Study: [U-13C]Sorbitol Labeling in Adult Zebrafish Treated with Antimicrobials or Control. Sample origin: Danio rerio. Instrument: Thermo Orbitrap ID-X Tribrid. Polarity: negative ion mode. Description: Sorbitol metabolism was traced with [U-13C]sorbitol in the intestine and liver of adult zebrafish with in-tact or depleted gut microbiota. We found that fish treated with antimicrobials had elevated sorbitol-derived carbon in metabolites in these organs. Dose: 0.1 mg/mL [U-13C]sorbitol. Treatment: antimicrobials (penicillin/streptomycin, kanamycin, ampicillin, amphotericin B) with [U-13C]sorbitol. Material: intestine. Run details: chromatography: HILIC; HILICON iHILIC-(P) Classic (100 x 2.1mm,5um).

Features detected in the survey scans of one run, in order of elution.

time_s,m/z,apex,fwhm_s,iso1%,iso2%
82,401.220,9.8e3,7,-,-
82,607.385,9.4e3,4,-,-
82,636.456,7.2e3,3,-,-
82,885.549,8.7e4,5,54,17
82,236.105,6.6e4,5,16,-
82,314.107,5.0e4,5,-,-
82,470.222,3.6e4,6,34,-
82,736.492,2.8e4,5,43,-
82,555.273,1.8e4,4,-,-
82,842.591,1.8e4,7,-,-
82,863.562,1.1e4,5,-,-
82,371.190,8.9e3,4,-,-
82,381.240,7.3e3,2,-,-
83,400.180,1.1e5,5,24,7
83,360.185,9.8e4,5,17,-
83,398.201,9.3e4,6,18,-
83,362.201,8.7e4,5,18,-
83,834.529,8.1e4,5,60,19
83,432.206,6.9e4,5,24,-
83,420.242,3.9e4,8,-,-
83,426.195,3.7e4,6,31,-
83,881.518,3.7e4,6,55,-
83,446.258,3.5e4,5,32,-
83,527.305,2.6e4,5,-,-
83,861.549,2.4e4,4,-,-
83,910.554,2.3e4,6,57,-
83,857.518,2.0e4,4,54,-
83,855.503,1.8e4,3,50,-
83,220.146,1.7e4,5,-,-
83,859.532,1.7e4,4,54,-
83,382.146,1.6e4,6,-,-
83,714.508,1.4e4,5,46,-
83,336.148,1.3e4,4,-,-
83,738.507,1.3e4,5,-,-
83,742.539,1.3e4,5,-,-
83,833.518,1.3e4,5,-,-
83,525.289,1.2e4,7,-,-
83,832.513,8.5e3,3,-,-
83,73.295,6.9e3,4,-,-
83,814.559,6.8e3,2,-,-
83,396.185,1.1e5,6,-,-
83,372.185,1.1e5,10,18,-
83,364.216,5.0e4,5,-,-
83,299.132,3.8e4,4,-,-
83,621.401,3.7e4,6,54,-
83,394.169,3.6e4,8,23,-
83,169.087,2.9e4,6,-,-
83,310.174,2.5e4,6,-,-
83,278.143,2.2e4,6,-,-
83,288.127,2.0e4,5,-,-
83,445.246,1.3e4,6,-,-
83,498.253,1.1e4,3,-,-
83,430.226,1.0e4,5,-,-
83,389.164,9.0e3,3,-,-
83,226.181,8.2e3,5,-,-
83,269.139,7.9e3,5,-,-
83,73.294,5.5e3,4,-,-
83,466.227,6.0e4,6,-,-
83,529.320,2.4e4,6,32,-
83,312.091,1.6e4,4,-,-
83,354.115,1.4e4,6,-,-
83,329.152,1.3e4,8,-,-
83,291.135,7.7e3,6,-,-
83,315.110,7.2e3,3,-,-
84,301.627,8.7e4,4,28,-
84,286.202,6.8e4,5,15,-
84,302.143,5.7e4,5,-,-
84,528.263,4.9e4,5,26,-
84,635.452,1.7e4,6,-,-
84,786.529,1.6e4,4,-,-
84,489.286,1.4e4,4,-,-
84,483.273,1.0e4,4,-,-
84,445.229,1.0e4,3,-,-
84,369.157,9.4e3,5,-,-
84,408.185,8.0e3,8,-,-
84,528.308,7.7e3,5,-,-
84,392.154,6.9e3,6,-,-
84,283.256,4.3e3,3,-,-
84,302.107,9.8e4,4,14,-
84,276.127,7.7e4,5,12,-
84,444.243,3.7e4,6,-,-
84,310.133,1.5e4,4,-,-
84,227.165,1.2e4,6,-,-
84,312.127,1.1e4,6,-,-
84,418.190,1.1e4,3,-,-
84,444.223,1.0e4,8,-,-
84,382.169,9.7e3,6,-,-
84,151.043,6.9e3,4,-,-
84,116.072,6.7e3,5,-,-
84,431.301,5.8e3,3,-,-
85,350.201,6.0e4,5,21,-
85,264.127,4.8e4,6,-,-
85,441.214,4.1e4,11,-,-
85,318.228,2.1e4,5,-,-
85,249.022,1.7e4,5,-,-
85,324.127,1.6e4,9,-,-
85,421.246,1.2e4,6,-,-
85,197.154,1.1e4,6,-,-
85,293.168,1.1e4,3,-,-
85,462.253,1.0e4,4,-,-
85,517.300,8.9e4,6,-,-
85,416.211,7.3e4,7,-,-
85,511.273,7.0e4,6,29,-
85,368.153,4.6e4,7,-,-
85,422.258,3.9e4,6,25,-
85,637.396,1.8e4,5,-,-
85,422.141,1.1e4,4,-,-
85,515.334,1.1e4,4,-,-
85,371.165,1.1e4,3,-,-
85,155.071,1.0e4,4,-,-
85,317.142,9.6e3,4,-,-
85,404.203,5.8e3,3,-,-
86,502.248,7.2e4,5,33,-
86,368.130,6.1e4,4,20,30
86,480.264,3.4e4,5,-,-
86,213.149,3.0e4,4,-,-
86,799.597,1.3e4,5,-,-
86,285.117,1.2e4,3,-,-
86,404.240,9.9e3,4,-,-
86,262.111,5.8e4,6,19,-
86,344.117,2.6e4,4,-,-
86,344.182,1.4e4,4,-,-
86,258.171,1.1e4,4,-,-
86,290.197,8.4e3,4,-,-
86,156.001,6.6e3,3,-,-
86,338.164,5.1e3,3,-,-
86,119.037,3.1e4,2,-,-
86,761.581,3.1e4,5,52,-
86,215.129,1.4e4,4,-,-
86,388.245,1.4e4,4,-,-
86,531.290,1.1e4,3,-,-
86,305.106,1.0e4,4,-,-
86,438.187,9.2e3,3,-,-
86,90.038,7.9e3,3,-,-
86,265.181,6.4e3,2,-,-
87,336.185,1.1e5,4,15,-
87,499.273,3.6e4,6,33,-
87,518.304,2.7e4,6,-,-
87,183.139,1.5e4,4,-,-
87,228.070,1.2e4,4,-,-
87,340.122,1.0e4,5,-,-
87,441.195,9.9e3,3,-,-
87,119.038,9.3e3,3,-,-
87,480.279,9.0e3,3,-,-
87,101.024,7.4e3,2,-,-
87,101.061,7.3e3,3,-,-
87,779.592,6.9e3,2,-,-
87,486.254,1.3e4,5,-,-
87,229.144,1.3e4,2,-,-
88,272.096,1.0e5,4,-,-
88,488.233,4.1e4,4,24,-
88,199.134,3.9e4,3,-,-
88,374.229,2.4e4,6,-,-
88,187.134,2.4e4,4,-,-
88,169.123,2.3e4,3,-,-
88,217.144,2.0e4,4,-,-
88,251.150,1.7e4,3,-,-
88,167.038,1.5e4,2,-,-
88,286.112,8.6e3,5,-,-
88,414.196,1.3e5,5,31,-
88,481.236,7.5e4,4,-,-
88,484.237,6.9e4,6,25,-
88,250.112,6.7e4,3,-,-
88,365.117,6.3e4,3,-,-
88,404.211,5.4e4,4,-,-
88,334.169,4.9e4,5,-,-
88,540.337,3.1e4,3,-,-
88,351.185,1.1e4,3,-,-
88,128.826,8.0e3,6,-,-
89,501.289,1.1e5,5,-,-
89,427.179,1.1e5,2,26,-
89,394.227,9.6e4,5,-,-
89,406.227,3.3e4,8,-,-
89,488.269,3.1e4,2,-,-
89,385.208,2.4e4,2,-,-
89,318.138,1.1e5,7,10,-
89,378.195,8.5e4,3,-,-
89,543.300,7.7e4,4,-,-
89,436.237,4.5e4,3,-,-
89,328.099,4.4e4,3,-,-
89,437.267,3.9e4,3,-,-
89,322.169,3.8e4,2,-,-
89,79.956,3.6e4,5,-,-
89,356.153,3.5e4,3,-,-
89,384.149,3.4e4,4,-,-
89,259.064,3.4e4,4,-,-
89,366.195,3.3e4,3,-,-
89,500.232,2.6e4,4,-,-
89,543.262,2.5e4,4,-,-
89,410.164,2.4e4,4,-,-
89,441.158,2.2e4,4,-,-
89,462.300,2.1e4,4,-,-
89,412.180,1.5e5,3,19,-
89,342.138,1.4e5,2,-,-
89,320.153,1.4e5,3,-,-
89,242.176,1.2e5,3,-,-
89,292.122,1.1e5,3,-,-
89,173.118,1.0e5,4,-,-
89,408.206,9.2e4,3,-,-
89,406.190,8.8e4,3,-,-
89,173.425,7.7e4,3,-,-
89,262.075,6.8e4,4,-,-
89,376.144,6.4e4,3,-,-
89,129.092,5.7e4,3,-,-
89,308.154,5.7e4,4,-,-
89,447.260,5.6e4,3,-,-
89,133.077,5.6e4,4,-,-
89,318.102,5.1e4,4,-,-
89,464.314,4.6e4,3,-,-
89,418.227,4.5e4,3,-,-
89,304.122,4.2e4,4,-,-
89,185.118,4.2e4,3,-,-
89,420.206,3.9e4,3,-,-
89,408.169,3.9e4,3,-,-
89,374.164,3.6e4,3,-,-
89,79.957,3.5e4,2,-,-
89,448.201,3.3e4,3,-,-
89,456.206,3.3e4,4,-,-
89,508.342,3.0e4,3,-,-
89,270.080,3.0e4,3,-,-
89,425.182,3.0e4,3,-,-
89,162.023,2.7e4,4,-,-
89,392.175,2.6e4,4,-,-
89,405.214,2.5e4,5,-,-
89,461.240,2.4e4,3,-,-
89,430.226,2.3e4,2,-,-
89,314.208,2.3e4,7,-,-
89,228.160,2.1e4,3,-,-
89,202.079,2.0e4,32,-,-
89,462.216,1.9e4,2,-,-
90,517.284,1.4e5,4,27,-
90,524.300,1.4e5,4,20,-
90,289.101,1.4e5,4,-,-
90,132.825,1.4e5,3,-,-
90,545.279,1.3e5,4,46,-
90,447.311,1.2e5,4,33,-
90,334.133,9.9e4,3,-,-
90,380.175,9.1e4,2,-,-
90,220.065,9.0e4,3,-,-
90,177.092,8.8e4,2,-,-
90,376.180,8.2e4,2,-,-
90,404.175,7.7e4,4,26,-
90,436.283,7.7e4,4,-,-
90,159.102,7.4e4,3,-,-
90,398.164,5.5e4,3,-,-
90,330.138,5.4e4,3,-,-
90,515.268,5.3e4,4,-,-
90,133.076,4.4e4,4,-,-
90,428.211,4.4e4,3,-,-
90,524.278,4.3e4,4,-,-
90,582.377,4.1e4,4,-,-
90,238.075,3.9e4,4,-,-
90,369.229,3.8e4,2,-,-
90,496.273,3.7e4,3,-,-
90,294.138,3.5e4,3,-,-
90,199.097,3.4e4,2,-,-
90,201.113,3.3e4,5,-,-
90,115.076,3.2e4,3,-,-
90,519.260,3.1e4,4,-,-
90,530.911,3.0e4,3,-,-
90,390.159,2.9e4,4,-,-
90,385.187,2.7e4,4,-,-
90,229.155,2.7e4,5,-,-
90,330.203,2.4e4,4,-,-
90,471.261,2.1e4,4,-,-
90,463.234,2.0e4,2,-,-
90,132.827,1.4e5,4,-,-
90,478.294,1.2e5,4,33,-
90,438.195,8.3e4,3,-,-
90,306.138,7.9e4,3,-,-
90,580.363,5.4e4,4,-,-
90,222.080,5.3e4,3,-,-
90,534.184,4.9e4,3,-,-
90,506.325,4.7e4,4,-,-
90,256.065,4.5e4,3,-,-
90,241.144,4.4e4,4,-,-
90,578.346,3.8e4,4,-,-
90,132.951,3.7e4,3,-,-
90,402.195,3.7e4,7,-,-
90,260.060,3.7e4,4,-,-
90,277.156,3.6e4,3,-,-
90,464.212,3.6e4,3,-,-
90,409.236,3.4e4,4,-,-
90,493.244,3.4e4,2,-,-
90,457.153,3.4e4,4,-,-
90,494.325,3.4e4,3,-,-
90,288.091,3.1e4,2,-,-
90,397.114,2.9e4,4,-,-
90,475.201,2.3e4,4,-,-
90,214.144,2.2e4,3,-,-
90,428.174,2.1e4,4,-,-
90,317.125,2.1e4,3,-,-
90,495.260,2.1e4,4,-,-
90,394.190,2.0e4,4,-,-
90,371.230,1.5e4,4,-,-
91,245.049,1.4e5,4,-,-
91,157.087,9.6e4,4,-,-
91,476.232,9.3e4,4,-,-
91,532.334,8.5e4,4,-,-
91,476.278,7.3e4,4,-,-
91,227.129,6.3e4,13,-,-
91,466.293,5.3e4,3,-,-
91,163.076,5.1e4,3,-,-
91,296.096,4.8e4,4,-,-
91,396.087,4.5e4,4,-,-
91,512.268,4.0e4,3,-,-
91,378.159,3.9e4,4,-,-
91,537.234,3.7e4,3,-,-
91,477.216,3.4e4,3,-,-
91,183.102,3.1e4,5,-,-
91,260.096,3.1e4,4,-,-
91,474.217,3.0e4,3,-,-
91,434.221,2.3e4,4,-,-
91,473.276,2.1e4,4,-,-
91,342.096,2.0e4,2,-,-
91,209.055,1.8e4,3,-,-
91,374.128,1.8e4,2,-,-
91,261.134,1.6e4,3,-,-
91,306.101,1.5e4,3,-,-
91,340.099,5.6e4,4,-,-
91,308.117,5.1e4,3,-,-
91,259.580,4.9e4,3,-,-
91,532.340,4.5e4,3,-,-
91,145.087,3.5e4,5,-,-
91,465.321,3.1e4,3,-,-
91,300.192,3.0e4,4,-,-
91,243.171,2.7e4,4,-,-
91,372.149,2.6e4,2,-,-
91,278.106,2.6e4,4,-,-
91,463.306,2.5e4,2,-,-
91,437.287,2.3e4,3,-,-
91,267.586,2.3e4,3,-,-
91,399.148,2.1e4,2,-,-
91,235.088,1.6e4,3,-,-
91,228.033,3.8e4,4,-,-
91,259.088,3.4e4,2,-,-
91,357.215,2.1e4,2,-,-
91,189.113,2.0e4,6,-,-
91,283.109,2.0e4,3,-,-
91,175.097,1.5e4,6,-,-
91,361.133,1.4e4,2,-,-
91,253.217,8.6e3,3,-,-
92,143.071,4.0e4,12,-,-
92,613.303,2.3e4,5,-,-
92,276.628,1.3e4,4,-,-
92,539.251,1.2e4,2,-,-
92,261.128,1.1e4,3,-,-
92,297.170,2.4e4,5,-,-
93,236.076,1.1e4,4,-,-
93,151.043,7.8e3,3,-,-
93,243.160,7.1e3,4,-,-
93,201.025,2.3e4,9,-,-
93,271.155,1.2e4,3,-,-
93,199.061,9.7e3,12,-,-
93,302.172,9.1e3,3,-,-
93,174.956,3.3e4,7,-,-
93,123.902,2.0e4,9,-,-
93,68.996,1.1e4,16,-,-
93,125.900,8.0e3,3,-,-
93,117.019,7.7e3,2,-,-
93,583.381,7.4e3,3,-,-
94,297.076,1.5e4,5,-,-
94,101.024,1.3e4,40,-,-
94,186.113,1.0e4,4,-,-
94,169.098,1.0e4,9,-,-
94,127.015,7.0e3,14,-,-
94,237.124,6.0e3,3,-,-
94,158.082,5.8e3,3,-,-
94,217.003,9.2e4,10,6,-
94,96.970,1.0e4,11,-,-
94,213.015,5.2e3,8,-,-
94,78.959,5.1e3,2,-,-
94,251.129,4.8e3,3,-,-
94,158.939,4.5e3,5,-,-
95,144.045,5.7e3,13,-,-
95,161.082,5.7e3,15,-,-
95,255.124,4.0e3,7,-,-
95,180.030,1.6e4,14,-,-
95,182.046,1.4e4,18,-,-
95,147.030,8.0e3,14,-,-
95,142.051,6.9e3,8,-,-
95,147.946,5.1e3,5,-,-
95,203.092,4.8e3,10,-,-
96,178.051,9.1e3,10,-,-
96,125.900,7.4e3,5,-,-
96,215.092,6.7e3,7,-,-
96,201.076,5.8e3,9,-,-
97,132.868,4.9e3,5,-,-
97,202.027,4.4e3,9,-,-
97,129.056,9.5e4,15,-,-
97,187.097,7.5e4,18,11,-
97,171.066,1.1e4,15,-,-
97,231.135,7.5e3,11,-,-
97,99.008,4.4e3,3,-,-
97,121.031,4.0e3,6,-,-
98,76.970,4.0e3,13,-,-
99,227.092,6.8e3,15,-,-
99,124.040,5.2e3,16,-,-
99,156.998,4.6e3,7,-,-
99,99.008,4.1e3,4,-,-
